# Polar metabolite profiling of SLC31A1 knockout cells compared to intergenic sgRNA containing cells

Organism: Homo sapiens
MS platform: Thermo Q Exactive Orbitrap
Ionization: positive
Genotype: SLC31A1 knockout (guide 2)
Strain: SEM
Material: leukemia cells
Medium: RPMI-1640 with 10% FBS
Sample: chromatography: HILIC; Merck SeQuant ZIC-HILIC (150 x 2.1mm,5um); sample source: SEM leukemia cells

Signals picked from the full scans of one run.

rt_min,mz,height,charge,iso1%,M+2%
6.25,140.082,4.2e5,-,-,-
6.25,113.071,2.9e5,-,-,-
6.25,154.098,2.3e5,-,-,-
6.25,148.097,1.5e5,-,-,-
6.25,182.093,1.5e5,-,-,-
6.25,233.113,1.4e5,-,-,-
6.25,126.066,1.3e5,-,-,-
6.25,114.066,1.2e5,-,-,-
6.27,212.085,3.1e5,-,-,-
6.27,304.102,1.3e5,-,-,-
6.29,155.090,2.1e5,-,-,-
6.29,288.107,1.6e5,-,-,-
6.31,170.060,1.4e5,-,-,-
6.33,137.045,8.3e5,-,-,-
6.33,383.217,3.5e5,-,-,-
6.33,144.081,2.7e5,-,-,-
6.33,215.131,2.3e5,-,-,-
6.33,159.091,2.2e5,-,-,-
6.33,370.119,1.5e5,-,-,-
6.33,154.114,1.3e5,-,-,-
6.33,157.078,1.3e5,-,-,-
6.35,630.048,6.0e5,-,-,-
6.35,146.060,4.4e5,-,-,-
6.35,157.072,4.2e5,-,-,-
6.35,118.065,2.4e5,-,-,-
6.35,132.081,1.7e5,-,-,-
6.35,91.040,1.3e5,-,-,-
6.35,198.043,1.3e5,-,-,-
6.35,239.086,1.2e5,-,-,-
6.37,140.044,8.7e5,-,-,-
6.37,313.175,4.0e5,-,-,-
6.37,155.075,3.7e5,-,-,-
6.37,516.037,2.6e5,-,-,-
6.37,111.059,2.3e5,-,-,-
6.37,217.104,1.9e5,-,-,-
6.39,107.065,4.6e5,-,-,-
6.39,198.104,3.4e5,-,-,-
6.39,277.136,1.3e5,-,-,-
6.39,157.064,1.2e5,-,-,-
6.41,142.097,6.9e5,-,-,-
